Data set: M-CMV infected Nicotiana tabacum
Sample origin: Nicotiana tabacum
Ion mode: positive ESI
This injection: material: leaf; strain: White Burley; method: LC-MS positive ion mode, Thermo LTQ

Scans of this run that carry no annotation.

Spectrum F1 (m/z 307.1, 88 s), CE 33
130.0:0.029
132.0:0.023
176.1:1.000

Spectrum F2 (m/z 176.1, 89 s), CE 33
130.0:1.000
134.1:0.013
157.1:0.018
158.0:0.030
159.0:0.041

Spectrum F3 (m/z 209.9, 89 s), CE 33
174.9:0.097
177.7:0.077
191.2:0.026
192.9:1.000

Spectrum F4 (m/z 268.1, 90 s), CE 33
89.0:0.017
136.0:1.000
149.9:0.062
250.1:0.011
251.1:0.015

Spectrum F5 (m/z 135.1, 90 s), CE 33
88.9:1.000
135.0:0.035

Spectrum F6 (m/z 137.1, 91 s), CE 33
89.1:0.341
90.0:1.000
91.1:0.029
137.1:0.014

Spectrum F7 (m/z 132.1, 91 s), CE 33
85.8:1.000
131.9:0.043

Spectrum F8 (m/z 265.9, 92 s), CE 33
133.1:0.056
135.3:0.031
136.0:0.037
161.0:0.039
176.0:0.719
187.1:0.085
188.1:0.063
189.9:0.612
203.4:0.026
210.0:0.026
211.1:0.024
216.2:0.024
219.5:0.039
220.2:0.106
234.0:1.000
238.2:0.049
247.1:0.111
248.2:0.167
249.0:0.082
250.2:0.037
251.1:0.224
252.0:0.291

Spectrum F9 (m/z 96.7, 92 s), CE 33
67.1:0.011
96.9:1.000

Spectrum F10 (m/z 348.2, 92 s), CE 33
119.0:0.041
136.0:1.000
137.0:0.051
150.9:0.011
151.9:0.022
153.0:0.021
185.1:0.012
216.2:0.019
250.2:0.015
268.3:0.058
330.2:0.316
331.3:0.042

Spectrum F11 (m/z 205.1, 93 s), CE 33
86.0:0.017
86.9:0.020
108.9:0.011
132.0:0.027
135.0:0.011
149.0:0.108
159.1:0.011
169.1:0.122
169.9:0.270
173.9:0.020
186.0:0.457
187.1:1.000
188.1:0.074

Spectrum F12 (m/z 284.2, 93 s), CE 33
152.0:1.000

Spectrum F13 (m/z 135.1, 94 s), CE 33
89.1:1.000
135.0:0.061

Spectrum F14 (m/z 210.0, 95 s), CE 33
125.9:0.027
134.1:0.017
134.9:0.011
175.0:0.059
177.9:0.134
191.1:0.015
192.9:1.000
195.6:0.011

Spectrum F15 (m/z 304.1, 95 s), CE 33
111.1:0.019
133.0:0.021
199.2:0.204
285.3:0.039
286.8:1.000

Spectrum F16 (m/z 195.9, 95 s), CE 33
129.0:0.018
134.9:0.011
149.1:0.014
150.1:0.013
163.1:0.240
163.8:1.000
177.1:0.073
178.0:0.060
178.9:0.043
181.9:0.061
189.2:0.017

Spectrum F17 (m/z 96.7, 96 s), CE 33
69.0:0.006
96.9:1.000

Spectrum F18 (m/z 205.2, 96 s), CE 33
109.0:0.020
120.9:0.011
135.2:0.011
149.0:0.130
158.0:0.011
159.0:0.013
160.1:0.018
163.2:0.011
169.1:0.087
170.1:0.308
172.0:0.014
174.1:0.044
177.2:0.012
186.2:0.728
187.1:1.000
187.9:0.088
195.9:0.018

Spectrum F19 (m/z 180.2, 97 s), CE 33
123.0:0.031
131.9:0.126
132.9:0.814
133.9:1.000
135.0:0.206
137.0:0.017
144.4:0.010
145.1:0.021
146.9:0.021
148.0:0.050
151.1:0.032
152.0:0.015
153.2:0.015
158.0:0.018
161.0:0.122
162.2:0.224
163.1:0.991
164.3:0.015
166.0:0.012
180.2:0.033

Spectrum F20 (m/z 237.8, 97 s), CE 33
72.0:0.287
84.0:0.029
85.9:0.016
129.1:0.043
130.0:0.039
146.1:0.027
147.1:0.146
185.1:0.513
186.1:0.068
192.0:0.012
213.1:1.000
214.2:0.125
219.3:0.049
220.3:0.032
221.1:0.036
226.2:0.052
227.3:0.025
228.7:0.024

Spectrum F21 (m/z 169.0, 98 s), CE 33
102.0:0.016
122.1:0.010
123.0:0.245
141.1:0.018
150.1:0.012
152.0:1.000

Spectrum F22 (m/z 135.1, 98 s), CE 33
88.0:0.013
88.9:1.000
106.9:0.012
134.9:0.092

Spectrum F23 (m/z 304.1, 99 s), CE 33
111.0:0.020
199.1:0.201
230.2:0.015
285.2:0.045
286.3:0.187
287.0:1.000

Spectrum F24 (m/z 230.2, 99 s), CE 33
212.1:1.000
213.1:0.089

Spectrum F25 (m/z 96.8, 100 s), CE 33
95.8:0.500
96.9:1.000

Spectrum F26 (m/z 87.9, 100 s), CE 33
70.9:0.010
88.0:1.000

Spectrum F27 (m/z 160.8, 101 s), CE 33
85.9:0.032
86.9:0.042
88.0:0.394
104.0:0.010
106.0:0.071
107.0:0.285
114.1:0.012
115.1:0.014
117.1:0.030
118.2:0.019
119.1:0.018
125.0:0.010
128.0:0.015
129.0:0.078
129.9:0.044
132.0:0.095
133.0:0.052
141.9:0.059
143.0:0.161
144.0:1.000
146.0:0.041
161.2:0.096

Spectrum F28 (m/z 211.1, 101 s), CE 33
87.9:0.050
174.9:0.114
177.8:0.110
178.9:0.012
193.0:1.000
194.0:0.062

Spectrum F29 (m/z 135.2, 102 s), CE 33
89.0:1.000
106.9:0.016
135.1:0.095

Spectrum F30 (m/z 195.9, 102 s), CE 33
88.9:0.013
149.1:0.010
163.1:0.124
163.9:1.000
167.1:0.011
168.1:0.012
177.1:0.056
178.0:0.061
179.1:0.030
181.2:0.023
181.9:0.038
